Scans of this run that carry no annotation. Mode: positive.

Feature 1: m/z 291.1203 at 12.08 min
# m/z;Rel. Int.
84.005;0.05
85.085;0.03
98.062;0.05
124.119;0.18
124.159;0.02
127.074;0.24
127.127;0.01
159.116;0.37
159.155;0.03
160.132;0.30
219.863;0.20
219.926;0.04
247.128;0.20
247.160;0.04
255.148;0.05
261.035;0.16
261.073;0.01
276.003;0.03
291.118;1.00

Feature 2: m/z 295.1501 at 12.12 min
# m/z;Rel. Int.
81.069;0.42
81.094;0.03
89.057;1.00
89.092;0.09
123.038;0.23
133.099;0.45
138.090;0.42
165.840;0.04
198.974;0.02
233.108;0.31
263.129;0.07
295.149;0.53

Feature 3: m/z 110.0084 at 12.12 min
# m/z;Rel. Int.
68.942;0.79
68.978;0.06
69.097;0.08
70.040;0.71
78.993;0.91
79.028;0.05
81.937;1.00
81.973;0.11
84.946;0.15
94.988;0.28

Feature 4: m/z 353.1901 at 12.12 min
# m/z;Rel. Int.
80.946;0.23
82.944;0.33
91.053;0.42
96.922;0.38
128.058;0.49
145.051;0.46
165.062;0.49
174.056;0.51
177.087;0.34
191.011;0.35
218.917;0.14
224.865;0.56
227.060;0.42
233.067;0.53
238.137;0.12
238.210;0.07
242.115;0.41
261.180;0.15
262.980;0.43
268.870;0.27
276.108;0.15
276.271;0.06
281.131;0.40
297.169;0.25
322.132;0.17
336.004;0.07
338.198;0.51
353.189;1.00

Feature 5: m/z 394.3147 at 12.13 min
# m/z;Rel. Int.
60.053;0.67
64.065;0.08
80.881;0.17
80.892;0.06
157.867;0.17
167.066;0.07
169.117;0.25
179.026;0.51
202.102;0.09
204.057;0.16
209.791;0.11
215.831;0.18
223.126;0.39
230.108;0.34
266.021;0.29
279.118;0.11
288.859;0.13
291.910;0.21
302.807;0.15
304.830;0.13
310.999;0.54
327.697;0.20
349.157;0.34
350.985;0.54
358.906;0.14
363.814;0.31
377.224;0.20
394.314;1.00

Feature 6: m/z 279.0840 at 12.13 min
# m/z;Rel. Int.
69.070;0.37
81.068;0.29
84.957;0.26
107.083;0.23
109.065;0.53
115.073;0.76
125.092;0.11
145.047;0.25
164.113;0.27
165.048;0.19
179.105;0.37
192.898;0.31
194.045;0.44
205.079;0.17
207.099;0.12
213.188;0.07
219.897;0.08
221.075;0.10
221.115;0.65
221.153;0.08
221.961;0.16
232.869;0.28
236.167;0.33
249.107;0.17
266.147;1.00

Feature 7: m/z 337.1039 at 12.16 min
# m/z;Rel. Int.
67.020;0.09
84.080;1.00
121.059;0.44
136.062;0.52
136.928;0.52
185.012;0.65
194.186;0.46
206.081;0.80
207.239;0.07
249.144;0.09
250.084;0.37
252.959;0.19
265.941;0.15
275.157;0.16
277.175;0.20
294.152;0.24
300.194;0.17
301.921;0.37
305.137;0.32
307.184;0.32
316.798;0.10
318.790;0.08
321.123;0.20
321.391;0.12
337.104;0.76

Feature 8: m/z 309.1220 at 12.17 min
# m/z;Rel. Int.
67.054;0.17
74.006;0.15
87.022;0.07
91.052;0.10
123.999;0.09
128.053;1.00
128.116;0.03
139.074;0.34
149.058;0.15
163.078;0.07
169.046;0.15
174.057;0.27
180.896;0.08
204.032;0.27
224.912;0.22
234.991;0.05
250.914;0.03
261.142;0.22
261.184;0.03
263.048;0.24
263.869;0.04
275.211;0.15
276.906;0.05
279.116;0.15
279.153;0.21
284.953;0.05
291.152;0.07
293.139;0.04

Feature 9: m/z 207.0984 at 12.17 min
# m/z;Rel. Int.
83.909;0.09
84.960;1.00
84.983;0.10
85.008;0.03
125.068;0.87
127.071;0.61
137.113;0.29
150.040;0.40
151.072;0.30

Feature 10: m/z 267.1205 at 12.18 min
# m/z;Rel. Int.
81.033;0.67
81.083;0.03
125.061;0.07
126.085;0.03
127.076;1.00
163.837;0.71
163.898;0.04
166.999;0.37
183.930;0.25
207.109;0.45
207.166;0.02
210.124;0.34
210.149;0.08
226.048;0.12
226.067;0.04
249.057;0.47
250.096;0.56
250.148;0.03
251.289;0.07

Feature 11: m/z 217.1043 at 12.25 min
# m/z;Rel. Int.
80.944;0.10
84.960;0.33
86.060;0.87
86.077;0.16
96.955;0.26
99.043;0.85
99.067;0.12
99.087;0.08
107.046;0.87
116.944;0.66
118.073;1.00
118.108;0.07
134.942;0.74
134.992;0.07
149.060;0.78
149.116;0.08
158.150;0.30
177.087;0.50
217.105;0.69

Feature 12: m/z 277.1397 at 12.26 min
# m/z;Rel. Int.
80.947;0.51
84.960;0.29
97.965;0.84
97.992;0.08
148.012;0.21
250.889;0.49
277.138;1.00

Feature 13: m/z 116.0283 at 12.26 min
# m/z;Rel. Int.
65.036;1.00
65.060;0.09
65.072;0.09
105.996;0.87

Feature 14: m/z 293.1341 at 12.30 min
# m/z;Rel. Int.
69.031;0.13
81.068;0.10
85.963;0.11
85.987;0.01
90.974;0.12
99.045;0.09
125.122;0.03
125.972;0.12
135.042;0.05
136.920;0.10
136.956;0.01
146.082;0.13
151.075;0.05
163.842;0.08
163.927;0.03
167.035;0.17
169.027;0.02
169.204;0.01
177.128;0.08
192.877;0.12
208.851;0.13
208.878;0.02
221.110;0.10
249.135;0.03
252.126;0.07
275.124;0.04
275.914;0.02
293.136;1.00

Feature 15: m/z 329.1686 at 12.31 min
# m/z;Rel. Int.
61.975;0.08
73.033;0.04
81.028;1.00
89.058;0.75
99.043;0.38
103.097;0.03
129.865;0.57
129.910;0.03
133.086;0.47
133.115;0.06
136.061;0.79
136.123;0.04
183.044;0.60
183.071;0.09
193.104;0.56
210.852;0.26
226.178;0.19
231.251;0.26
237.105;0.73
237.149;0.07
237.179;0.03
255.120;0.72
255.198;0.02
270.971;0.63
271.032;0.04
279.930;0.05

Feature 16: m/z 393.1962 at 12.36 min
# m/z;Rel. Int.
71.015;0.07
166.122;0.28
224.906;0.22
228.187;0.04
229.094;0.49
229.155;0.03
233.067;1.00
233.122;0.06
263.125;0.15
264.118;0.20
287.339;0.06
301.174;0.10
304.972;0.08
345.072;0.20
352.045;0.12
353.044;0.28
363.172;0.27
376.202;0.26
376.244;0.05
377.194;0.20
377.227;0.03
380.715;0.02

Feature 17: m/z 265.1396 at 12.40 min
# m/z;Rel. Int.
68.995;0.29
69.071;0.70
83.049;0.67
83.088;0.04
148.848;0.06
148.935;0.46
153.115;0.03
164.104;0.33
167.045;0.69
174.124;0.20
177.057;1.00
177.080;0.62
177.124;0.05
178.062;0.42
179.067;0.67
182.959;0.24
184.884;0.35
193.081;0.09
194.915;0.08
203.140;0.59
203.181;0.06
203.197;0.04
205.050;0.50
223.973;0.23

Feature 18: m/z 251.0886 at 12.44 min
# m/z;Rel. Int.
101.058;0.55
105.069;0.48
121.063;1.00
121.094;0.08
121.112;0.08
139.073;0.94
143.003;0.33
167.017;0.72
180.907;0.30
188.984;0.55
193.076;0.27
193.199;0.14
213.774;0.04

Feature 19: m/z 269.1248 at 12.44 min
# m/z;Rel. Int.
99.078;0.13
101.059;0.13
105.033;0.16
109.074;0.46
109.101;0.04
110.057;0.32
115.952;0.40
115.972;0.08
121.097;0.85
121.154;0.04
125.018;0.11
130.046;0.28
140.913;0.61
140.963;0.05
156.890;0.73
156.924;0.07
162.075;0.13
169.047;0.80
170.078;0.09
171.060;1.00
171.118;0.06
184.231;0.08
187.949;0.41
188.908;0.19
191.063;0.44
210.094;0.09
229.037;0.39
251.228;0.08

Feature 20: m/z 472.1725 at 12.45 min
# m/z;Rel. Int.
99.885;0.13
102.090;0.59
102.134;0.04
130.049;1.00
131.064;0.16
152.843;0.18
187.082;0.07
200.952;0.34
203.010;0.59
240.097;0.39
240.988;0.16
251.071;0.58
251.102;0.13
252.261;0.06
271.236;0.04
286.087;0.12
296.142;0.21
323.893;0.07
337.862;0.41
351.137;0.13
359.711;0.07
406.494;0.16
408.797;0.05
421.151;0.10
435.351;0.09
456.022;0.52
456.087;0.04
472.176;0.29

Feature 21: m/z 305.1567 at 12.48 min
# m/z;Rel. Int.
90.977;0.07
91.001;0.01
91.111;0.01
105.068;0.10
105.103;0.01
151.075;0.02
164.931;0.09
170.905;0.01
177.063;0.09
177.109;0.01
199.851;0.09
199.897;0.01
207.096;0.11
207.161;0.01
208.131;0.13
208.192;0.01
214.016;0.06
224.904;0.02
247.084;0.12
249.041;0.04
249.187;0.01
289.145;0.06
289.188;0.01
290.137;0.06
298.361;0.01
298.908;0.03
298.994;0.07
305.155;1.00

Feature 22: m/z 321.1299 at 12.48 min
# m/z;Rel. Int.
74.889;0.05
128.951;0.26
136.061;0.59
152.039;0.65
165.063;0.90
165.107;0.07
167.159;0.04
193.027;0.51
229.118;0.53
230.808;0.16
232.057;0.12
238.830;0.29
239.058;0.42
239.115;0.20
241.046;0.04
249.081;0.07
250.039;0.13
254.971;0.09
265.011;0.14
265.142;0.36
268.056;0.09
277.090;0.10
286.875;0.62
286.923;0.06
303.154;1.00
303.214;0.05
305.130;0.22
321.127;0.44

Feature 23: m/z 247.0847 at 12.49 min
# m/z;Rel. Int.
84.911;0.17
84.958;0.65
85.038;0.17
113.027;1.00
113.071;0.04
114.089;0.31
134.095;0.69
134.148;0.03
136.041;0.16
137.964;0.34
143.011;0.51
143.059;0.02
157.052;0.36
157.085;0.04
158.053;0.32
159.047;0.09
160.017;0.14
160.052;0.18
166.162;0.04
179.034;0.28
188.909;0.26
194.918;0.11
201.076;0.14
223.050;0.09

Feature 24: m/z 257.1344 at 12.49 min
# m/z;Rel. Int.
95.085;0.87
131.926;0.18
139.071;0.87
139.108;0.09
139.126;0.04
167.921;0.04
170.001;0.68
170.154;0.51
212.063;1.00

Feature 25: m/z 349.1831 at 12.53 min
# m/z;Rel. Int.
77.924;0.04
80.003;0.03
80.948;0.17
89.058;0.11
89.076;0.02
107.068;0.16
107.117;0.01
109.064;0.06
137.063;0.12
177.058;0.05
192.096;0.05
204.080;0.04
231.103;0.05
252.963;0.04
252.991;0.01
254.954;0.14
267.098;0.05
288.008;0.01
289.707;0.01
293.682;0.13
293.722;0.02
293.752;0.01
303.112;0.21
303.180;0.01
303.212;0.01
313.851;0.05
326.199;0.01
349.182;1.00

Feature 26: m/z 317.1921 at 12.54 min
# m/z;Rel. Int.
68.050;0.24
68.086;0.01
109.025;0.07
125.035;0.13
137.962;0.20
165.050;0.10
165.062;0.04
165.110;0.01
233.064;0.07
251.122;0.05
252.856;0.09
267.077;0.14
273.989;0.02
279.060;0.06
317.194;1.00

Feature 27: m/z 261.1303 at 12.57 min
# m/z;Rel. Int.
84.961;0.33
131.084;0.14
147.020;0.03
151.039;0.24
157.921;0.08
158.926;0.43
158.990;0.02
166.044;0.02
172.866;0.15
183.962;0.10
253.279;0.02
261.130;1.00

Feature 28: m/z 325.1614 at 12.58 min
# m/z;Rel. Int.
76.023;0.23
85.998;1.00
86.023;0.09
89.057;0.44
98.959;0.10
117.053;0.49
123.039;0.22
125.019;0.42
125.057;0.50
158.057;0.30
165.052;0.23
165.087;0.18
196.879;0.08
199.141;0.10
208.929;0.22
210.931;0.48
210.962;0.34
221.137;0.28
235.095;0.09
267.031;0.16
268.876;0.20
288.854;0.20
290.061;0.37
292.365;0.08
293.127;0.20
293.170;0.40
293.247;0.24
325.158;0.40

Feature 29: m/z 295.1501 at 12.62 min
# m/z;Rel. Int.
84.960;0.70
85.063;0.26
96.919;0.27
145.048;0.03
153.092;0.12
157.175;0.15
162.112;0.14
162.878;0.22
223.125;0.27
223.158;0.03
236.927;0.38
236.985;0.48
237.031;0.04
295.150;1.00

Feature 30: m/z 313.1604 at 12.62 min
# m/z;Rel. Int.
84.042;0.10
90.974;0.44
95.044;0.16
98.975;0.56
99.004;0.05
123.008;0.30
136.063;1.00
138.065;0.65
138.098;0.07
138.115;0.04
172.149;0.26
181.082;1.00
181.138;0.05
185.984;0.26
202.105;0.71
202.147;0.05
225.054;0.06
232.863;0.20
245.872;0.28
273.059;0.46
275.125;0.30

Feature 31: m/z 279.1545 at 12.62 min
# m/z;Rel. Int.
62.981;0.66
69.032;0.46
80.948;0.81
87.933;0.11
96.056;0.61
100.990;0.39
135.924;0.08
162.893;0.30
162.918;0.05
168.134;0.34
168.169;0.05
191.858;0.34
195.081;0.21
197.074;0.05
198.926;0.50
198.945;0.13
199.930;0.42
217.213;0.07
218.018;0.20
220.039;1.00
220.107;0.06
221.027;0.72
221.085;0.05
260.866;0.31
261.135;0.04
263.159;0.48
263.210;0.51
279.152;0.53

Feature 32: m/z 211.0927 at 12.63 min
# m/z;Rel. Int.
73.026;0.17
80.947;1.00
80.990;0.03
81.950;0.22
84.961;0.69
89.994;0.18
96.960;0.81
104.951;0.10
106.071;0.45
122.965;0.60
131.926;0.51
138.961;0.25
140.955;0.64
140.994;0.05
145.096;0.05
152.977;0.61
153.002;0.14
163.991;0.81
164.037;0.05
164.064;0.04
167.104;0.10
181.985;0.08

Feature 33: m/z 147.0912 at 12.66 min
# m/z;Rel. Int.
64.928;1.00
64.977;0.45
65.052;0.03
65.097;0.05
66.034;0.60
69.032;0.42
69.069;0.02
72.962;0.18
80.048;0.09
88.952;0.25
105.952;0.92
105.995;0.04
107.056;0.18
131.060;0.18
134.095;0.14
147.093;0.99

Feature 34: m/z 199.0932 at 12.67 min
# m/z;Rel. Int.
72.937;0.18
72.955;0.02
81.068;0.20
87.961;0.45
87.999;0.03
96.960;0.47
97.017;0.07
97.127;0.12
101.888;0.18
102.089;1.00
111.079;0.63
111.107;0.08
111.130;0.05
142.159;0.77
142.988;0.28
143.019;0.02
155.905;0.36
166.982;0.07

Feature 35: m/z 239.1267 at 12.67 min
# m/z;Rel. Int.
68.960;0.12
84.958;0.87
90.975;1.00
91.005;0.09
91.026;0.05
150.990;0.03
151.071;0.14
158.125;0.05
159.117;0.30
167.996;0.49
195.062;0.09
208.127;0.35

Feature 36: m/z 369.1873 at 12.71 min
# m/z;Rel. Int.
60.054;0.96
60.080;0.14
109.095;0.12
129.049;0.92
130.085;0.48
130.126;0.06
133.098;0.56
174.090;0.49
192.071;0.60
192.113;0.05
202.106;0.38
218.270;0.15
255.059;0.40
256.880;0.56
279.156;1.00
279.237;0.07
279.889;0.25
295.146;0.98
300.270;0.29
305.301;0.10
325.026;0.37
326.152;0.31
329.949;0.21
334.180;0.25
339.151;0.42
339.316;0.26
353.196;0.16
354.185;0.07

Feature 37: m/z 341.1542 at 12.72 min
# m/z;Rel. Int.
80.020;0.11
89.058;1.00
89.102;0.11
90.974;0.12
95.088;0.24
100.074;0.15
111.003;0.40
111.035;0.04
133.084;0.47
180.024;0.12
211.113;0.14
218.930;0.07
225.105;0.19
225.158;0.04
227.086;0.40
241.104;0.41
255.107;0.16
258.035;0.19
259.119;0.09
269.868;0.19
278.920;0.09
278.941;0.04
282.841;0.14
286.023;0.22
286.069;0.04
300.806;0.16
302.945;0.09
304.832;0.17

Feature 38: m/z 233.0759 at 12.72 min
# m/z;Rel. Int.
84.959;0.24
101.059;1.00
101.099;0.04
102.061;0.41
103.051;0.43
103.085;0.05
113.904;0.19
128.985;0.20
136.928;0.17
150.964;0.09
153.020;0.39
155.026;0.25
157.084;0.32
165.112;0.05
178.130;0.21

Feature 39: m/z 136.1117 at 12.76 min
# m/z;Rel. Int.
62.982;0.62
63.015;0.03
67.041;0.61
67.052;0.79
76.017;0.71
76.061;0.03
81.043;0.34
81.936;0.59
82.063;0.44
82.091;0.03
82.118;0.03
92.077;0.14
93.046;0.65
93.066;0.68
93.096;0.04
95.045;1.00
95.087;0.08
118.027;0.60
118.050;0.11
121.088;0.66
121.135;0.03
122.084;0.23
134.095;0.22
136.109;0.98

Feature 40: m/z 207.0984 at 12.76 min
# m/z;Rel. Int.
82.065;0.67
82.095;0.05
91.057;0.13
95.083;1.00
95.119;0.08
101.909;0.15
136.980;0.35
138.961;0.62
139.016;0.03
163.883;0.16
170.976;0.59
171.050;0.02
189.132;0.49

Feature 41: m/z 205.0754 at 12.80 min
# m/z;Rel. Int.
76.074;0.43
80.944;0.10
84.958;1.00
84.990;0.04
86.954;0.48
123.914;0.10
124.117;0.14
124.963;0.43
124.990;0.06
125.018;0.03
134.875;0.06
139.073;0.77
139.126;0.04
154.979;0.32
155.032;0.02
164.039;0.20
164.062;0.05
164.119;0.06
202.053;0.11

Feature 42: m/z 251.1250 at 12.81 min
# m/z;Rel. Int.
60.081;0.32
101.061;0.55
114.023;1.00
114.051;0.11
114.071;0.06
122.030;0.48
122.053;0.08
139.042;0.32
139.090;0.03
161.919;0.98
177.049;0.40
192.896;0.10
196.915;0.67
213.079;0.22
238.146;0.25
238.173;0.06

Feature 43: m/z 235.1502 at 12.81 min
# m/z;Rel. Int.
84.960;0.59
88.021;0.44
88.066;0.04
101.059;1.00
101.092;0.07
102.925;0.36
102.951;0.04
123.039;0.27
130.084;0.46
130.118;0.03
175.144;0.41
175.202;0.03
190.049;0.14

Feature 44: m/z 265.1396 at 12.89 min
# m/z;Rel. Int.
73.064;0.58
73.098;0.04
75.045;0.12
103.066;0.05
106.074;0.77
106.120;0.06
113.938;0.33
113.983;0.02
137.874;0.32
146.082;0.30
149.090;0.15
163.112;0.17
194.110;0.16
225.760;0.02
227.059;0.33
228.965;0.35
229.015;0.03
231.137;0.24
249.148;0.67
265.139;1.00

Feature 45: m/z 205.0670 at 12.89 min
# m/z;Rel. Int.
88.077;0.33
88.093;0.07
110.107;0.10
120.995;0.79
121.040;0.04
123.080;0.35
143.049;1.00
143.082;0.12
143.098;0.06
148.947;0.40
166.957;0.23
175.207;0.12

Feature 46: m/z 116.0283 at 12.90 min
# m/z;Rel. Int.
60.957;0.53
61.003;0.03
62.927;0.75
62.982;1.00
63.004;0.11
63.026;0.07

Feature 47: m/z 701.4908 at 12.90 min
# m/z;Rel. Int.
72.949;0.01
98.095;0.01
194.941;0.03
226.000;0.01
392.894;0.06
427.247;0.04
430.907;0.03
432.222;0.01
548.821;0.09
548.856;0.06
551.295;0.02
585.310;0.01
606.086;0.04
639.933;0.05
654.885;0.01
655.761;0.01
655.961;0.04
662.436;0.01
684.930;0.05
686.473;0.04
687.172;0.02
698.793;0.01
698.968;0.01
699.546;0.02
701.491;1.00

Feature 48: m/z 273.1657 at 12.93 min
# m/z;Rel. Int.
64.057;0.36
84.959;0.28
85.002;0.01
98.973;0.20
98.994;0.02
129.892;0.03
133.102;0.24
133.135;0.03
146.984;0.32
147.008;0.06
183.036;0.17
211.068;0.08
212.163;0.19
212.192;0.02
218.107;0.26
218.178;0.02
226.756;0.02
226.897;0.18
273.164;1.00

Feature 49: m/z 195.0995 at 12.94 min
# m/z;Rel. Int.
77.047;0.04
91.054;1.00
91.094;0.05
93.066;0.22
94.045;0.13
94.092;0.10
94.966;0.99
94.995;0.10
95.009;0.05
96.086;0.85
96.121;0.07
106.946;0.32
107.032;0.07
125.964;0.45
149.906;0.65
155.900;0.57
180.963;0.42

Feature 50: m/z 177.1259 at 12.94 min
# m/z;Rel. Int.
91.971;0.03
94.064;0.90
94.106;0.05
118.072;0.32
118.917;1.00
120.955;0.43
120.981;0.05
122.031;0.27
146.094;0.28
146.111;0.06
171.921;0.21

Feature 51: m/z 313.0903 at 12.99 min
# m/z;Rel. Int.
62.979;0.42
63.080;0.06
70.943;0.13
71.047;0.36
84.957;0.41
99.043;0.73
108.079;0.72
108.119;0.06
109.022;0.13
123.078;0.48
125.057;0.34
151.069;1.00
151.119;0.07
151.140;0.05
155.031;0.84
155.068;0.09
155.089;0.06
159.066;0.65
181.045;0.45
181.802;0.06
182.058;0.46
222.910;0.27
227.253;0.38
227.284;0.07
227.804;0.13
278.291;0.07
281.138;0.44
313.088;0.20

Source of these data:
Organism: Homo sapiens
Mass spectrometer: 6540 Q-TOF LC/MS
Treatment: anti-CD3/CD28 antibodies
Time: 16 h
Material: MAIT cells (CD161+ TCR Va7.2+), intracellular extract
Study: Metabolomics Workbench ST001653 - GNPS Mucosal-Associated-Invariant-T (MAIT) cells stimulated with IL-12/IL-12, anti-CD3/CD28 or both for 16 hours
